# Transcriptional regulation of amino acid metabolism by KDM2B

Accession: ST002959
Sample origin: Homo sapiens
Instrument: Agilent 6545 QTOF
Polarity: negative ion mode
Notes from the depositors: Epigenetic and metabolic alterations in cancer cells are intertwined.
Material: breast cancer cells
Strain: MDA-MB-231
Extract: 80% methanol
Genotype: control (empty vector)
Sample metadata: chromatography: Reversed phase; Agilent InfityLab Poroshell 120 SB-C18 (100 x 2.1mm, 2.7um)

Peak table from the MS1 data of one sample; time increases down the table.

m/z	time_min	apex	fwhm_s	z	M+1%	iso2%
112.0391	3.69	3.4e4	7	-	-	-
162.8380	3.72	1.1e5	44	-	-	-
202.1079	3.72	6.8e4	4	-	-	-
177.8439	3.72	6.1e4	32	-	-	-
160.8408	3.73	1.2e5	44	-	-	-
164.0237	3.73	4.2e4	20	-	-	-
165.0201	3.74	1.4e5	55	-	-	-
221.8511	3.74	1.1e5	40	1	26	94
229.8816	3.74	5.4e4	40	-	-	-
179.8409	3.74	5.3e4	41	-	-	-
196.0346	3.74	3.7e4	48	-	-	-
358.1263	3.75	1.3e5	4	1	16	-
376.1187	3.75	7.3e4	4	1	17	-
219.0093	3.75	4.9e4	41	-	-	-
233.0964	3.76	6.1e4	3	-	-	-
683.1676	3.77	6.4e4	4	1	27	9
309.1121	3.78	6.2e4	4	1	17	-
595.1507	3.78	4.7e4	4	1	37	-
126.9999	3.79	4.5e4	39	-	-	-
369.1781	3.79	4.1e4	4	-	-	-
117.0543	3.80	2.3e5	4	-	-	-
310.0020	3.82	3.0e5	6	1	15	-
429.0748	3.82	2.4e5	4	1	24	9
161.0253	3.82	2.1e5	87	-	-	-
217.0340	3.82	1.9e5	4	-	-	-
262.0379	3.82	1.7e5	7	-	-	-
147.0096	3.82	1.6e5	4	-	-	-
214.0712	3.82	1.5e5	4	-	-	-
180.0657	3.82	1.3e5	4	-	-	-
329.1504	3.82	1.2e5	4	1	22	-
146.0255	3.82	1.1e5	86	-	-	-
263.0343	3.82	1.1e5	7	1	20	19
318.0098	3.82	7.7e4	6	1	13	11
188.0213	3.82	6.7e4	6	-	-	-
203.0337	3.82	6.4e4	8	-	-	-
234.0255	3.82	6.3e4	7	-	-	-
209.0274	3.82	6.2e4	4	-	-	-
474.0724	3.82	5.5e4	4	1	20	-
413.1026	3.82	5.5e4	4	-	-	-
202.0376	3.82	5.4e4	8	-	-	-
419.0471	3.82	5.0e4	4	1	30	43
235.0221	3.82	4.6e4	4	-	-	-
187.0602	3.82	4.6e4	21	-	-	-
160.0289	3.82	4.6e4	84	-	-	-
248.0330	3.82	4.1e4	4	-	-	-
306.0447	3.82	3.7e4	18	-	-	-
374.1564	3.82	3.7e4	4	-	-	-
723.9787	3.82	3.6e4	4	1	39	-
308.9947	3.82	3.5e4	6	-	-	-
294.0299	3.83	1.9e5	6	1	16	-
144.0339	3.83	1.5e5	134	-	-	-
210.0766	3.83	1.3e5	4	1	11	-
190.0007	3.83	1.3e5	29	-	-	-
100.0073	3.83	1.3e5	195	-	-	-
174.0081	3.83	7.8e4	94	-	-	-
299.9729	3.83	7.7e4	6	1	12	41
222.0301	3.83	6.7e4	4	-	-	-
351.1321	3.83	5.3e4	4	1	26	-
196.0606	3.83	5.1e4	3	-	-	-
216.0380	3.83	5.0e4	4	-	-	-
231.0868	3.83	4.6e4	10	-	-	-
149.0057	3.83	4.4e4	17	-	-	-
354.9998	3.83	4.1e4	7	-	-	-
212.0924	3.83	4.1e4	4	-	-	-
437.0838	3.83	3.9e4	3	1	21	-
288.0621	3.83	3.8e4	46	-	-	-
252.0530	3.83	3.6e4	72	-	-	-
548.1489	3.83	3.4e4	3	1	43	-
135.0094	3.84	6.2e4	99	-	-	-
200.0478	3.84	4.7e4	4	-	-	-
302.1355	3.84	3.7e4	3	-	-	-
328.1148	3.85	4.1e4	4	-	-	-
244.1299	3.86	9.2e4	4	-	-	-
489.1296	3.89	2.2e5	4	1	22	-
235.0718	3.90	1.7e5	4	-	-	-
265.0827	3.91	2.2e5	3	1	11	-
201.1235	3.91	3.5e4	3	-	-	-
191.0362	3.92	4.3e4	6	-	-	-
258.1459	3.93	4.5e4	4	-	-	-
259.0481	3.94	4.8e4	54	-	-	-
215.8679	3.94	3.8e4	36	-	-	-
225.8455	3.96	4.1e4	13	-	-	-
247.1120	3.98	1.3e5	4	-	-	-
231.9312	3.98	5.0e4	26	-	-	-
219.0770	4.00	7.1e4	5	-	-	-
207.8361	4.01	8.6e4	29	-	-	-
231.8790	4.01	4.6e4	4	-	-	-
205.8392	4.02	8.9e4	37	-	-	-
103.0386	4.03	7.9e4	81	-	-	-
287.0883	4.04	1.2e5	4	-	-	-
263.0709	4.05	1.0e5	4	-	-	-
264.0548	4.05	6.3e4	3	-	-	-
470.2261	4.07	3.6e4	4	1	25	-
179.0341	4.08	2.4e5	9	1	10	-
187.1081	4.09	7.6e4	2	-	-	-
293.1146	4.10	1.8e5	4	1	15	-
306.0764	4.10	7.0e4	5	-	-	-
280.1073	4.10	3.4e4	3	-	-	-
541.1614	4.12	1.1e5	4	1	25	6
143.0701	4.13	1.9e5	5	-	-	-
236.0922	4.13	4.8e4	8	-	-	-
173.0443	4.14	3.1e5	6	-	-	-
317.0987	4.14	9.4e4	4	1	12	-
279.1349	4.15	2.0e5	4	1	13	-
259.1297	4.15	1.4e5	4	-	-	-
305.0448	4.16	6.3e4	4	-	-	-
378.0982	4.16	6.2e4	4	1	15	-
362.1012	4.16	6.2e4	7	1	18	29
208.0445	4.16	3.4e4	4	-	-	-
188.0921	4.16	1.0e5	4	-	-	-
266.1163	4.16	5.5e4	4	-	-	-
232.1550	4.16	4.4e4	4	-	-	-
230.0126	4.17	7.9e4	4	-	-	-
392.1129	4.18	6.1e4	5	1	17	-
221.1211	4.19	4.4e4	30	-	-	-
231.0443	4.19	2.6e5	4	1	10	-
309.1095	4.19	1.8e5	4	1	13	-
437.1685	4.19	1.5e5	4	1	20	-
185.0557	4.19	1.3e5	4	-	-	-
180.0325	4.19	1.1e5	4	-	-	-
197.0558	4.19	7.2e4	5	1	11	-
126.9999	4.21	3.7e4	20	-	-	-
258.1460	4.22	2.6e5	4	-	-	-
117.0179	4.22	1.2e5	63	-	-	-
334.0777	4.22	4.1e4	4	-	-	-
289.0583	4.23	1.3e5	194	-	-	-
245.1143	4.24	2.7e5	4	1	12	-
225.0878	4.24	1.5e5	4	1	12	-
187.0602	4.26	5.9e4	12	-	-	-
447.2093	4.26	5.8e4	4	1	23	-
186.0764	4.27	6.8e4	4	-	-	-
489.1297	4.27	3.9e4	4	1	21	-
312.0949	4.27	3.7e4	19	-	-	-
249.0625	4.29	6.8e4	3	-	-	-
158.0811	4.29	5.9e4	2	-	-	-
237.1010	4.31	5.6e4	3	-	-	-
231.8789	4.31	4.9e4	5	-	-	-
228.8852	4.31	3.9e4	36	-	-	-
225.8455	4.32	3.7e4	18	-	-	-
177.8438	4.34	6.4e4	35	-	-	-
158.0135	4.34	5.9e4	35	-	-	-
176.0242	4.34	2.0e5	29	-	-	-
102.9553	4.34	7.1e4	7	-	-	-
259.0481	4.34	5.6e4	16	-	-	-
164.0237	4.34	5.1e4	143	-	-	-
231.0867	4.36	3.8e4	6	-	-	-
352.0639	4.37	6.8e4	4	1	12	10
221.0924	4.37	9.2e4	3	-	-	-
419.1610	4.37	3.7e4	3	-	-	-
182.8958	4.38	4.0e4	36	-	-	-
236.0595	4.39	1.1e5	4	-	-	-
225.0612	4.39	3.5e4	96	-	-	-
432.1084	4.40	2.3e5	4	1	18	4
511.1169	4.40	7.6e4	4	1	21	11
202.0711	4.40	6.1e4	4	-	-	-
188.9323	4.40	4.5e4	49	-	-	-
231.9312	4.41	5.4e4	23	-	-	-
219.0269	4.42	1.1e5	25	1	25	-
263.0344	4.42	9.6e4	24	1	17	-
193.0157	4.42	8.1e4	171	-	-	-
267.1115	4.42	3.7e4	4	-	-	-
221.8511	4.43	1.2e5	36	-	-	-
179.8408	4.43	6.8e4	36	-	-	-
318.1093	4.43	3.9e4	4	1	13	-
229.8815	4.44	7.0e4	36	-	-	-
231.8788	4.44	5.1e4	3	1	15	34
306.0447	4.44	4.6e4	20	-	-	-
223.8485	4.45	1.1e5	35	-	-	-
221.1210	4.45	3.9e4	5	-	-	-
491.1820	4.47	3.9e4	3	-	-	-
93.0063	4.51	9.0e4	360	-	-	-
290.1052	4.51	4.6e4	5	-	-	-
314.1354	4.51	4.3e4	4	-	-	-
267.0095	4.51	3.4e4	13	-	-	-
92.0055	4.52	1.8e5	767	-	-	-
318.0278	4.52	1.8e5	5	1	9	-
264.1087	4.52	1.7e5	5	1	16	-
478.2412	4.52	1.6e5	3	1	22	-
404.9408	4.52	1.3e5	5	1	37	97
201.8012	4.52	1.2e5	49	-	-	-
471.1968	4.52	8.1e4	3	-	-	-
317.0199	4.52	6.1e4	5	-	-	-
364.0338	4.52	5.6e4	4	-	-	-
226.0883	4.52	5.4e4	4	-	-	-
308.0988	4.52	5.2e4	5	-	-	-
358.0925	4.52	5.1e4	3	-	-	-
491.1321	4.52	5.0e4	2	-	-	-
376.9493	4.52	5.0e4	4	-	-	-
470.1997	4.52	4.9e4	3	-	-	-
206.0450	4.52	3.6e4	5	-	-	-
521.1660	4.52	3.6e4	2	-	-	-
440.0812	4.52	3.6e4	4	-	-	-
403.9453	4.52	3.6e4	5	-	-	-
342.9677	4.52	3.0e5	4	1	13	66
302.1053	4.52	2.7e5	4	1	14	11
445.1995	4.52	2.3e5	3	1	25	28
459.1959	4.52	2.0e5	3	1	20	-
382.9385	4.52	1.9e5	5	1	16	12
88.0389	4.52	1.8e5	3	-	-	-
276.0619	4.52	1.6e5	5	1	9	32
